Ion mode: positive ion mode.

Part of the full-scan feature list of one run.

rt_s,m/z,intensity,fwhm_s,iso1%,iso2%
209,835.148,4.8e3,2,-,-
210,239.966,1.0e4,3,-,-
210,577.367,1.5e4,3,51,-
211,331.209,9.2e3,4,-,-
211,257.979,8.1e3,14,-,-
211,298.045,4.5e4,1,-,-
211,316.055,1.6e4,1,-,-
211,198.940,1.5e4,28,-,-
211,188.920,1.2e4,2,-,-
211,318.877,1.1e4,1,-,-
211,280.098,7.0e3,3,-,-
211,100.112,5.3e3,2,-,-
211,255.945,2.3e4,126,-,-
211,185.022,8.0e3,39,-,-
211,98.984,4.8e3,3,-,-
212,90.526,4.9e3,115,-,-
212,601.856,4.5e3,3,57,-
212,599.379,1.4e4,3,58,-
213,171.148,5.0e4,3,8,-
213,193.130,4.7e3,3,-,-
213,712.049,1.6e4,2,124,-
213,621.393,1.4e4,2,53,-
213,713.048,5.6e3,3,-,-
214,272.933,1.0e4,5,-,-
214,623.869,4.2e3,3,59,-
214,678.573,9.7e3,3,-,-
214,847.961,9.1e3,3,68,-
214,678.771,8.7e3,3,-,-
214,848.213,8.1e3,3,-,-
214,678.373,5.5e3,3,-,-
214,847.712,4.7e3,3,64,-
214,678.972,6.1e3,3,-,-
214,648.767,4.6e3,3,64,-
214,779.402,5.3e3,3,119,-
214,82.014,4.2e3,124,-,-
215,359.142,2.1e4,3,21,-
215,643.405,1.3e4,3,64,-
215,199.188,4.1e3,165,-,-
216,112.978,9.5e3,126,-,-
216,667.891,4.2e3,3,57,-
216,695.882,3.4e4,2,73,-
216,373.158,2.5e4,2,19,6
216,714.856,1.5e4,2,67,-
216,706.870,1.3e4,3,92,-
216,476.908,1.3e4,2,72,-
216,665.420,1.3e4,3,66,-
216,291.207,9.5e3,3,-,-
216,613.343,9.7e3,3,68,-
216,725.845,5.0e3,3,81,-
217,236.168,6.1e3,5,-,-
217,703.574,4.7e3,21,-,-
217,282.903,4.2e3,12,-,-
217,149.059,1.7e4,3,11,-
217,720.451,1.5e4,4,31,-
217,687.431,1.3e4,3,61,-
217,430.329,1.2e4,3,-,-
217,118.065,8.5e3,51,-,-
217,217.104,7.5e3,3,-,-
217,576.374,6.1e3,4,33,-
217,742.433,5.8e3,4,43,-
217,199.130,5.6e3,2,-,-
217,295.049,5.3e3,3,-,-
217,464.299,4.9e3,2,65,-
218,646.325,1.7e4,3,111,-
218,231.907,6.8e3,24,-,-
218,646.576,2.5e4,3,44,-
218,861.429,8.7e3,3,135,-
218,656.059,4.3e3,3,-,-
219,709.445,1.3e4,3,69,-
219,478.976,6.6e3,3,75,-
219,736.399,6.6e3,3,50,-
219,736.647,5.6e3,3,-,-
219,711.921,4.6e3,3,73,-
219,788.930,5.1e3,3,61,-
219,331.203,6.2e3,3,-,-
219,731.458,1.2e4,3,74,-
219,493.649,7.7e3,3,75,-
219,257.975,7.1e3,9,22,-
220,272.936,1.1e4,4,-,-
220,169.045,6.2e3,24,-,-
220,142.976,2.5e4,103,-,-
221,753.472,1.1e4,2,72,-
221,508.326,1.0e4,3,76,-
221,509.977,5.0e3,2,59,-
221,282.907,4.3e3,5,-,-
221,272.933,1.1e4,17,-,-
221,884.880,9.6e3,3,-,-
221,884.479,9.2e3,2,-,-
221,279.092,8.3e3,78,-,-
221,558.364,7.3e3,2,31,-
221,885.081,6.4e3,3,-,-
221,884.681,1.1e4,3,-,-
221,232.927,1.0e4,128,-,-
221,737.403,9.9e3,3,-,-
221,737.234,8.1e3,3,103,-
221,257.979,7.2e3,5,-,-
221,737.735,6.4e3,3,-,-
221,580.347,4.4e3,3,36,-
222,218.151,4.6e3,24,-,-
222,523.000,1.2e4,3,86,-
222,775.483,1.0e4,3,70,-
222,184.002,1.1e4,124,-,-
223,537.678,1.4e4,2,73,-
223,797.496,9.5e3,2,80,-
223,539.326,6.1e3,2,77,-
223,199.188,4.6e3,23,-,-
224,552.353,1.3e4,3,83,-
224,819.511,8.9e3,3,80,-
224,554.004,6.7e3,3,81,-
224,595.348,5.3e3,3,-,-
224,165.046,4.8e3,121,-,-
224,591.316,4.3e3,3,36,-
225,272.200,1.4e4,3,-,-
225,158.961,6.0e3,127,-,-
225,567.029,1.4e4,3,89,-
225,337.225,7.9e3,3,-,-
225,568.680,7.0e3,2,80,-
225,841.523,8.5e3,2,88,-
226,581.702,1.7e4,3,78,-
226,326.084,7.3e3,3,-,-
226,264.121,6.2e3,3,-,-
226,863.534,7.5e3,3,87,-
226,583.358,6.5e3,3,88,-
226,768.071,4.4e3,3,98,-
227,761.744,2.1e4,3,110,-
227,596.378,1.6e4,3,86,-
227,913.690,7.9e3,3,-,-
227,885.548,7.0e3,2,84,-
227,921.685,5.2e3,3,-,-
227,921.883,5.2e3,3,-,-
227,768.239,4.9e3,3,88,-
227,914.094,2.6e4,3,8,-
227,914.296,2.5e4,3,-,-
227,913.890,2.0e4,3,22,-
227,914.495,1.7e4,3,-,-
227,762.242,1.5e4,3,-,-
227,342.264,1.4e4,3,18,-
227,761.585,1.3e4,5,201,-
227,914.694,8.9e3,3,-,-
227,598.028,6.4e3,3,96,-
227,768.403,5.2e3,3,-,-
227,126.989,4.5e3,95,-,-
227,282.903,4.5e3,16,-,-
227,921.482,4.4e3,3,-,-
228,385.147,1.4e4,3,16,-
228,907.561,6.7e3,3,85,-
228,612.705,6.6e3,2,97,-
228,611.056,1.4e4,3,90,-
228,611.720,7.0e3,2,-,-
228,156.041,5.4e3,127,-,-
229,625.730,1.4e4,2,98,-
229,929.576,6.3e3,3,94,-
229,627.381,6.3e3,3,89,-
229,720.452,1.9e4,3,37,9
229,742.433,1.7e4,3,34,-
230,640.405,1.3e4,3,96,-
230,951.592,6.3e3,3,87,-
230,642.058,6.0e3,2,88,-
230,231.910,6.3e3,2,-,-
230,951.579,6.3e3,3,87,-
230,732.552,5.6e3,19,-,-
230,124.086,5.4e3,50,-,-
230,215.092,4.6e3,45,-,-
230,758.568,2.1e4,24,48,-
230,655.080,1.3e4,2,91,-
230,656.732,5.6e3,3,102,-
230,973.596,5.4e3,3,103,-
230,844.248,5.0e3,3,-,-
230,496.072,4.8e3,2,-,-
230,844.047,4.6e3,3,-,-
230,315.176,4.2e3,4,-,-
230,130.967,1.7e4,34,-,-
230,495.817,4.2e3,2,-,-
231,398.762,5.9e3,24,53,-
231,995.609,5.3e3,2,110,-
231,506.825,4.9e3,3,77,-
231,81.521,1.2e4,85,-,-
231,669.755,1.1e4,3,107,-
231,671.406,5.7e3,3,99,-
231,507.078,5.3e3,3,-,-
231,508.314,4.7e3,2,-,-
232,684.431,1.1e4,3,105,-
232,518.083,7.2e3,2,-,-
232,686.082,5.3e3,3,98,-
232,519.068,4.7e3,3,74,-
232,716.456,4.8e4,3,-,-
232,558.362,4.2e4,3,25,5
232,522.341,1.8e4,3,25,-
232,734.958,1.3e4,2,-,-
232,772.422,1.1e4,3,37,-
232,698.445,8.9e3,3,-,-
232,517.832,6.5e3,3,75,-
232,576.616,5.5e3,2,-,-
232,740.476,4.9e3,3,47,-
232,749.451,4.1e3,6,-,-
232,699.106,1.2e4,3,121,-
232,528.840,8.2e3,2,66,-
232,530.079,4.9e3,3,69,-
233,540.352,1.5e4,3,-,-
233,529.092,9.5e3,2,-,-
